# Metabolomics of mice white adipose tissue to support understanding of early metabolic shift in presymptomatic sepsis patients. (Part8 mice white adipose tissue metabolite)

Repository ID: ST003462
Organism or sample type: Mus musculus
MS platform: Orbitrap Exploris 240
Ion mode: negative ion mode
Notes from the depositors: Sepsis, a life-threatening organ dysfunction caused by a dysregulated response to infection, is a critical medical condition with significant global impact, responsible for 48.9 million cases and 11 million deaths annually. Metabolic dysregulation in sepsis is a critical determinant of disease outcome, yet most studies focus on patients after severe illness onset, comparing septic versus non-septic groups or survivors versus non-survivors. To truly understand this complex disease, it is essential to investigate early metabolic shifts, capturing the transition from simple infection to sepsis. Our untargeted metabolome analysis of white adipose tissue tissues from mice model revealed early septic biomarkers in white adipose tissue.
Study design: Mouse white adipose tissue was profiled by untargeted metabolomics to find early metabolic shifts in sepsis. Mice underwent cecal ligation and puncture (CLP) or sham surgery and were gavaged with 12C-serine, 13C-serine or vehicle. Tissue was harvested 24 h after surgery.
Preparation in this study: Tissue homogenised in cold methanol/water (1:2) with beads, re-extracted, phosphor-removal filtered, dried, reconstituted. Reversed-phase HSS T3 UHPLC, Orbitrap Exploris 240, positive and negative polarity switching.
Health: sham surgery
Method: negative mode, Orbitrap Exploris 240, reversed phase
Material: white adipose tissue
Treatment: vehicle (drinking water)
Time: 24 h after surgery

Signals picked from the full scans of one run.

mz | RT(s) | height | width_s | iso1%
284.878 | 727 | 3.0e4 | 19 | -
690.750 | 728 | 4.1e4 | 10 | -
312.837 | 728 | 3.1e4 | 4 | -
535.807 | 728 | 3.0e4 | 10 | -
152.978 | 728 | 3.0e4 | 9 | -
452.923 | 728 | 4.0e4 | 49 | -
538.826 | 728 | 3.4e4 | 11 | -
606.788 | 728 | 3.0e4 | 4 | -
102.933 | 729 | 6.9e4 | 3 | -
175.962 | 729 | 5.5e4 | 7 | -
181.907 | 729 | 3.4e4 | 28 | -
294.880 | 730 | 4.0e4 | 83 | -
608.737 | 730 | 3.0e4 | 7 | -
214.926 | 730 | 2.9e4 | 12 | -
256.921 | 730 | 2.8e4 | 12 | -
285.853 | 730 | 3.6e4 | 13 | -
477.779 | 730 | 3.1e4 | 7 | -
248.922 | 731 | 3.6e4 | 10 | -
344.864 | 731 | 3.0e4 | 15 | -
860.678 | 731 | 2.9e4 | 3 | -
328.890 | 732 | 2.9e4 | 5 | -
450.842 | 732 | 4.2e4 | 16 | -
130.984 | 732 | 3.7e4 | 22 | -
324.908 | 732 | 3.7e4 | 5 | -
147.942 | 732 | 3.5e4 | 35 | -
756.739 | 732 | 3.1e4 | 22 | -
219.951 | 733 | 1.2e5 | 15 | -
157.863 | 733 | 4.3e4 | 9 | -
117.000 | 733 | 3.3e4 | 14 | -
414.851 | 733 | 3.3e4 | 11 | -
262.858 | 733 | 3.3e4 | 9 | -
102.933 | 734 | 8.1e4 | 8 | -
186.888 | 734 | 3.3e4 | 11 | -
669.749 | 734 | 3.3e4 | 14 | -
343.893 | 734 | 2.9e4 | 8 | -
494.816 | 734 | 2.6e4 | 5 | -
667.704 | 734 | 3.1e4 | 5 | -
321.889 | 735 | 3.2e4 | 7 | -
208.977 | 735 | 2.9e4 | 10 | -
407.879 | 735 | 3.4e4 | 17 | -
171.947 | 736 | 4.1e4 | 43 | -
201.866 | 736 | 4.0e4 | 8 | -
527.808 | 736 | 3.2e4 | 10 | -
178.949 | 736 | 2.8e4 | 6 | -
87.925 | 737 | 5.2e4 | 103 | -
158.939 | 737 | 4.7e4 | 97 | -
162.934 | 737 | 4.5e4 | 45 | -
672.780 | 737 | 4.2e4 | 72 | -
690.750 | 737 | 4.1e4 | 10 | -
178.904 | 737 | 3.7e4 | 12 | -
748.724 | 737 | 3.7e4 | 38 | -
305.871 | 737 | 3.4e4 | 3 | -
327.906 | 737 | 3.1e4 | 22 | -
466.796 | 737 | 2.7e4 | 7 | -
146.884 | 737 | 4.3e4 | 14 | -
477.778 | 737 | 3.9e4 | 4 | -
591.762 | 737 | 3.3e4 | 3 | -
335.881 | 737 | 3.1e4 | 7 | -
159.887 | 738 | 4.3e4 | 146 | -
104.929 | 738 | 4.1e4 | 57 | -
302.874 | 738 | 3.8e4 | 12 | -
202.929 | 738 | 3.4e4 | 7 | -
533.808 | 738 | 3.2e4 | 8 | -
557.871 | 738 | 3.1e4 | 26 | -
328.891 | 738 | 2.9e4 | 11 | -
388.890 | 738 | 2.6e4 | 24 | -
350.858 | 739 | 3.6e4 | 16 | -
285.853 | 739 | 2.8e4 | 7 | -
102.934 | 739 | 7.5e4 | 7 | -
271.874 | 739 | 4.6e4 | 20 | -
158.893 | 739 | 4.6e4 | 4 | -
557.813 | 739 | 3.2e4 | 8 | -
174.865 | 739 | 2.9e4 | 4 | -
342.825 | 739 | 2.8e4 | 7 | -
488.808 | 739 | 2.7e4 | 7 | -
308.864 | 740 | 3.9e4 | 28 | -
582.881 | 740 | 3.8e4 | 15 | -
538.827 | 740 | 3.4e4 | 6 | -
165.894 | 740 | 3.2e4 | 6 | -
324.846 | 740 | 2.7e4 | 7 | -
320.834 | 740 | 2.6e4 | 5 | -
327.831 | 741 | 5.0e4 | 166 | -
261.889 | 741 | 2.9e4 | 5 | -
142.929 | 741 | 2.7e4 | 5 | -
403.849 | 741 | 2.7e4 | 7 | -
164.895 | 741 | 4.9e4 | 10 | -
218.952 | 741 | 4.8e4 | 38 | -
305.870 | 741 | 4.2e4 | 20 | -
214.926 | 741 | 3.8e4 | 16 | -
437.814 | 741 | 3.2e4 | 11 | -
290.890 | 741 | 3.2e4 | 20 | -
348.839 | 741 | 3.1e4 | 24 | -
394.817 | 741 | 3.1e4 | 14 | -
766.695 | 741 | 3.0e4 | 9 | -
367.877 | 741 | 2.9e4 | 7 | -
231.871 | 742 | 4.2e4 | 132 | -
816.711 | 742 | 3.3e4 | 7 | -
321.872 | 742 | 3.3e4 | 22 | -
455.787 | 742 | 2.9e4 | 4 | -
204.897 | 742 | 2.7e4 | 7 | -
312.172 | 743 | 5.0e4 | 122 | -
417.848 | 743 | 4.1e4 | 18 | -
330.899 | 743 | 3.4e4 | 7 | -
141.936 | 743 | 3.3e4 | 9 | -
173.876 | 743 | 2.8e4 | 8 | -
193.997 | 744 | 3.6e4 | 5 | -
102.934 | 745 | 7.5e4 | 5 | -
365.884 | 745 | 4.1e4 | 28 | -
744.784 | 745 | 3.9e4 | 18 | -
426.829 | 745 | 3.8e4 | 35 | -
189.889 | 745 | 3.5e4 | 24 | -
187.097 | 745 | 3.2e4 | 5 | -
312.837 | 745 | 3.1e4 | 9 | -
456.132 | 745 | 3.0e4 | 3 | -
127.942 | 745 | 2.7e4 | 3 | -
464.164 | 745 | 6.7e4 | 6 | -
261.881 | 745 | 2.6e4 | 5 | -
463.890 | 746 | 4.3e4 | 51 | -
407.879 | 746 | 3.8e4 | 10 | -
466.795 | 746 | 3.7e4 | 19 | -
318.798 | 746 | 3.5e4 | 14 | -
454.135 | 747 | 4.5e4 | 7 | -
204.974 | 747 | 3.4e4 | 10 | -
102.957 | 747 | 2.6e4 | 6 | -
464.803 | 747 | 4.6e4 | 133 | -
263.866 | 747 | 4.3e4 | 74 | -
320.834 | 747 | 3.5e4 | 10 | -
538.826 | 747 | 3.4e4 | 7 | -
602.765 | 747 | 3.1e4 | 20 | -
219.951 | 748 | 8.6e4 | 3 | -
100.953 | 748 | 3.5e4 | 19 | -
89.941 | 748 | 3.3e4 | 37 | -
414.851 | 749 | 3.5e4 | 5 | -
236.920 | 749 | 3.5e4 | 7 | -
306.908 | 749 | 3.3e4 | 16 | -
330.827 | 749 | 3.3e4 | 9 | -
325.907 | 749 | 2.9e4 | 12 | -
228.897 | 750 | 4.4e4 | 20 | -
343.893 | 750 | 3.6e4 | 12 | -
164.895 | 750 | 3.6e4 | 8 | -
162.934 | 750 | 3.5e4 | 14 | -
450.842 | 750 | 3.4e4 | 10 | -
101.981 | 750 | 3.4e4 | 25 | -
309.857 | 751 | 4.0e4 | 80 | -
541.824 | 751 | 3.8e4 | 24 | -
598.854 | 751 | 3.6e4 | 17 | -
251.915 | 751 | 3.4e4 | 20 | -
131.944 | 751 | 3.1e4 | 17 | -
678.796 | 751 | 3.0e4 | 5 | -
266.896 | 751 | 3.6e4 | 32 | -
790.696 | 751 | 3.6e4 | 32 | -
667.704 | 751 | 3.4e4 | 12 | -
193.839 | 751 | 3.4e4 | 5 | -
261.881 | 751 | 2.7e4 | 6 | -
402.851 | 751 | 2.6e4 | 5 | -
544.819 | 752 | 5.3e4 | 77 | -
124.891 | 752 | 3.6e4 | 55 | -
193.997 | 752 | 3.4e4 | 3 | -
117.000 | 752 | 3.0e4 | 9 | -
285.853 | 753 | 3.7e4 | 33 | -
305.910 | 753 | 3.4e4 | 9 | -
468.816 | 753 | 3.0e4 | 9 | -
793.691 | 753 | 4.6e4 | 119 | -
346.864 | 753 | 4.5e4 | 31 | -
344.864 | 753 | 3.4e4 | 11 | -
221.842 | 753 | 2.9e4 | 6 | -
483.792 | 753 | 2.9e4 | 13 | -
525.772 | 753 | 2.8e4 | 11 | -
437.813 | 753 | 2.7e4 | 10 | -
377.891 | 754 | 3.0e4 | 3 | -
214.880 | 755 | 3.8e4 | 12 | -
192.890 | 755 | 3.6e4 | 37 | -
553.876 | 755 | 2.8e4 | 5 | -
223.901 | 756 | 1.2e5 | 31 | -
314.848 | 756 | 3.3e4 | 13 | -
119.033 | 756 | 3.2e4 | 11 | -
189.889 | 756 | 3.2e4 | 9 | -
318.891 | 756 | 2.8e4 | 12 | -
132.923 | 757 | 5.2e4 | 57 | -
127.942 | 757 | 4.8e4 | 74 | -
248.922 | 757 | 4.1e4 | 16 | -
260.902 | 757 | 3.8e4 | 16 | -
246.908 | 757 | 3.6e4 | 9 | -
146.884 | 757 | 3.3e4 | 22 | -
306.924 | 757 | 3.2e4 | 7 | -
102.934 | 757 | 8.1e4 | 12 | -
141.936 | 757 | 3.4e4 | 13 | -
766.695 | 757 | 3.1e4 | 9 | -
657.717 | 757 | 3.1e4 | 9 | -
204.974 | 758 | 4.8e4 | 36 | -
517.779 | 758 | 4.2e4 | 7 | -
679.705 | 758 | 3.4e4 | 6 | -
414.851 | 758 | 3.3e4 | 12 | -
236.879 | 758 | 3.1e4 | 5 | -
616.767 | 758 | 2.7e4 | 6 | -
238.858 | 758 | 4.2e4 | 41 | -
426.829 | 758 | 4.1e4 | 20 | -
617.768 | 758 | 3.8e4 | 18 | -
290.890 | 758 | 3.8e4 | 10 | -
308.864 | 759 | 4.6e4 | 16 | -
579.813 | 759 | 3.5e4 | 11 | -
186.888 | 759 | 3.3e4 | 20 | -
168.836 | 759 | 2.7e4 | 5 | -
754.740 | 760 | 5.1e4 | 35 | -
328.891 | 760 | 3.6e4 | 19 | -
202.929 | 760 | 3.2e4 | 26 | -
256.867 | 760 | 3.1e4 | 9 | -
223.901 | 760 | 1.1e5 | 10 | -
102.934 | 760 | 7.2e4 | 8 | -
83.931 | 760 | 5.1e4 | 39 | -
507.876 | 760 | 4.0e4 | 39 | -
594.838 | 760 | 2.9e4 | 8 | -
678.797 | 760 | 2.9e4 | 7 | -
261.881 | 760 | 2.7e4 | 4 | -
756.740 | 761 | 4.1e4 | 3 | -
256.921 | 761 | 3.9e4 | 24 | -
372.901 | 761 | 3.8e4 | 49 | -
178.904 | 761 | 3.8e4 | 32 | -
216.870 | 761 | 3.3e4 | 23 | -
236.920 | 761 | 2.8e4 | 13 | -
178.961 | 762 | 4.1e4 | 5 | -
318.798 | 762 | 4.1e4 | 19 | -
214.880 | 762 | 3.2e4 | 11 | -
123.911 | 762 | 3.1e4 | 7 | -
477.778 | 762 | 2.7e4 | 20 | -
598.854 | 763 | 3.8e4 | 18 | -
407.879 | 763 | 2.9e4 | 14 | -
264.889 | 764 | 4.6e4 | 60 | -
464.164 | 764 | 3.2e4 | 8 | -
159.008 | 764 | 2.7e4 | 5 | -
690.749 | 764 | 3.5e4 | 23 | -
544.819 | 764 | 3.4e4 | 9 | -
221.842 | 764 | 3.0e4 | 12 | -
324.908 | 764 | 2.7e4 | 7 | -
244.884 | 764 | 2.7e4 | 10 | -
669.750 | 765 | 3.6e4 | 23 | -
175.962 | 766 | 5.9e4 | 43 | -
527.808 | 766 | 3.4e4 | 16 | -
417.849 | 766 | 3.3e4 | 10 | -
306.859 | 766 | 2.9e4 | 9 | -
193.839 | 766 | 2.6e4 | 7 | -
556.720 | 766 | 4.0e4 | 40 | -
314.848 | 766 | 3.3e4 | 7 | -
305.870 | 766 | 3.2e4 | 10 | -
299.825 | 766 | 3.1e4 | 7 | -
367.877 | 766 | 2.9e4 | 8 | -
305.910 | 766 | 2.6e4 | 6 | -
133.904 | 767 | 3.9e4 | 51 | -
344.864 | 767 | 3.4e4 | 9 | -
261.881 | 767 | 3.0e4 | 7 | -
617.767 | 768 | 3.5e4 | 3 | -
454.135 | 768 | 3.3e4 | 5 | -
173.876 | 768 | 2.8e4 | 5 | -
308.863 | 768 | 4.6e4 | 9 | -
468.816 | 768 | 4.2e4 | 33 | -
154.974 | 768 | 3.6e4 | 19 | -
561.865 | 768 | 3.3e4 | 14 | -
330.899 | 768 | 3.3e4 | 22 | -
187.098 | 768 | 3.2e4 | 8 | -
248.922 | 768 | 2.8e4 | 10 | -
164.895 | 769 | 4.0e4 | 11 | -
251.915 | 769 | 3.5e4 | 9 | -
452.923 | 769 | 3.5e4 | 13 | -
175.959 | 769 | 2.7e4 | 8 | -
223.901 | 770 | 1.2e5 | 8 | -
518.831 | 770 | 4.1e4 | 16 | -
333.865 | 770 | 3.4e4 | 12 | -
557.814 | 770 | 3.3e4 | 3 | -
306.908 | 770 | 3.3e4 | 15 | -
330.827 | 770 | 2.8e4 | 5 | -
136.906 | 770 | 3.6e4 | 93 | -
271.874 | 770 | 3.3e4 | 15 | -
236.920 | 770 | 2.9e4 | 20 | -
402.851 | 770 | 2.7e4 | 7 | -
348.839 | 771 | 3.1e4 | 21 | -
667.704 | 771 | 2.9e4 | 9 | -
102.934 | 772 | 8.0e4 | 7 | -
157.863 | 772 | 3.5e4 | 14 | -
189.889 | 772 | 3.4e4 | 23 | -
117.000 | 772 | 3.0e4 | 3 | -
355.849 | 772 | 3.5e4 | 30 | -
539.825 | 772 | 3.4e4 | 10 | -
556.720 | 772 | 2.9e4 | 20 | -
284.878 | 772 | 2.9e4 | 7 | -
189.940 | 772 | 2.7e4 | 7 | -
524.775 | 773 | 5.4e4 | 112 | -
624.707 | 773 | 3.7e4 | 16 | -
657.718 | 773 | 3.2e4 | 3 | -
594.838 | 773 | 3.0e4 | 5 | -
219.951 | 774 | 1.3e5 | 27 | -
611.717 | 774 | 3.9e4 | 54 | -
218.952 | 774 | 3.8e4 | 32 | -
669.750 | 774 | 3.6e4 | 10 | -
517.779 | 774 | 3.4e4 | 12 | -
582.881 | 774 | 3.0e4 | 8 | -
147.935 | 774 | 2.9e4 | 22 | -
480.793 | 774 | 3.2e4 | 7 | -
319.890 | 774 | 3.1e4 | 25 | -
599.717 | 775 | 3.5e4 | 3 | -
778.710 | 776 | 3.2e4 | 10 | -
538.826 | 776 | 3.1e4 | 7 | -
200.859 | 776 | 1.0e5 | 6 | -
241.914 | 776 | 6.8e4 | 7 | -
463.890 | 776 | 3.5e4 | 13 | -
256.867 | 776 | 3.4e4 | 12 | -
251.915 | 776 | 3.3e4 | 19 | -
201.867 | 776 | 3.2e4 | 8 | -
171.947 | 776 | 3.1e4 | 12 | -
561.865 | 776 | 3.0e4 | 6 | -
349.903 | 777 | 5.2e4 | 37 | -
748.724 | 777 | 3.8e4 | 12 | -
414.851 | 777 | 3.4e4 | 13 | -
679.705 | 777 | 3.0e4 | 11 | -
236.880 | 777 | 2.8e4 | 3 | -
417.850 | 777 | 2.7e4 | 5 | -
167.924 | 777 | 2.7e4 | 28 | -
219.951 | 778 | 1.0e5 | 3 | -
147.942 | 778 | 3.9e4 | 23 | -
597.790 | 778 | 3.4e4 | 6 | -
318.891 | 778 | 3.2e4 | 5 | -
142.929 | 778 | 3.0e4 | 14 | -
324.847 | 778 | 3.9e4 | 4 | -
678.796 | 778 | 2.7e4 | 5 | -
488.778 | 778 | 2.7e4 | 3 | -
147.939 | 779 | 4.0e4 | 53 | -
418.846 | 779 | 3.2e4 | 3 | -
744.785 | 779 | 2.7e4 | 4 | -
474.193 | 780 | 1.3e5 | 8 | -
123.911 | 780 | 3.4e4 | 10 | -
256.921 | 780 | 3.1e4 | 6 | -
860.676 | 780 | 3.1e4 | 6 | -
594.839 | 780 | 2.7e4 | 3 | -
89.941 | 780 | 3.6e4 | 18 | -
517.241 | 780 | 3.1e4 | 4 | -
223.901 | 781 | 1.2e5 | 12 | -
429.267 | 781 | 4.5e4 | 5 | -
124.891 | 781 | 4.2e4 | 49 | -
306.908 | 781 | 4.0e4 | 5 | -
579.814 | 781 | 3.4e4 | 14 | -
527.808 | 781 | 3.4e4 | 9 | -
214.880 | 781 | 3.1e4 | 12 | -
477.141 | 781 | 1.1e5 | 7 | -
536.166 | 781 | 6.1e4 | 7 | -
487.170 | 781 | 5.5e4 | 9 | -
479.138 | 781 | 4.8e4 | 3 | -
526.137 | 781 | 4.6e4 | 7 | -
756.025 | 781 | 4.5e4 | 6 | -
158.893 | 781 | 3.5e4 | 34 | -
367.877 | 781 | 3.2e4 | 5 | -
202.929 | 781 | 3.1e4 | 9 | -
101.981 | 781 | 3.0e4 | 9 | -
766.053 | 782 | 8.0e4 | 5 | -
503.156 | 782 | 4.6e4 | 6 | -
146.884 | 782 | 2.9e4 | 7 | -
324.908 | 782 | 2.8e4 | 9 | -
171.947 | 782 | 2.6e4 | 7 | -
199.887 | 783 | 4.1e4 | 57 | -
372.901 | 783 | 3.6e4 | 7 | -
314.848 | 783 | 3.0e4 | 7 | -
462.878 | 783 | 6.8e4 | 11 | -
191.946 | 783 | 3.7e4 | 28 | -
218.952 | 783 | 3.4e4 | 8 | -
390.873 | 784 | 4.8e4 | 112 | -
550.799 | 784 | 4.2e4 | 43 | -
500.785 | 784 | 3.6e4 | 19 | -
297.925 | 784 | 3.5e4 | 22 | -
130.984 | 784 | 3.3e4 | 14 | -
483.791 | 784 | 3.1e4 | 11 | -
193.839 | 784 | 2.7e4 | 5 | -
678.796 | 785 | 3.0e4 | 9 | -
166.994 | 785 | 4.1e4 | 115 | -
544.819 | 785 | 3.9e4 | 17 | -
186.888 | 785 | 3.7e4 | 19 | -
417.848 | 785 | 3.4e4 | 19 | -
309.174 | 785 | 2.7e4 | 13 | -
541.824 | 786 | 3.9e4 | 5 | -
305.870 | 786 | 3.8e4 | 41 | -
355.849 | 786 | 3.5e4 | 47 | -
114.949 | 786 | 3.5e4 | 15 | -
154.974 | 786 | 3.1e4 | 8 | -
246.908 | 787 | 3.3e4 | 5 | -
553.876 | 787 | 3.0e4 | 6 | -
219.951 | 787 | 1.1e5 | 14 | -
591.763 | 787 | 3.2e4 | 8 | -
305.910 | 787 | 3.1e4 | 5 | -
860.677 | 787 | 3.1e4 | 5 | -
493.819 | 787 | 2.8e4 | 9 | -
102.934 | 788 | 7.1e4 | 18 | -
262.858 | 788 | 3.4e4 | 34 | -
193.997 | 788 | 2.7e4 | 13 | -
527.808 | 788 | 2.7e4 | 6 | -
365.884 | 789 | 3.6e4 | 34 | -
319.890 | 789 | 2.7e4 | 9 | -
426.829 | 789 | 5.2e4 | 11 | -
266.896 | 789 | 3.7e4 | 35 | -
325.907 | 789 | 3.6e4 | 42 | -
641.777 | 789 | 3.3e4 | 9 | -
306.859 | 789 | 3.3e4 | 4 | -
407.879 | 789 | 3.2e4 | 18 | -
344.864 | 789 | 3.1e4 | 7 | -
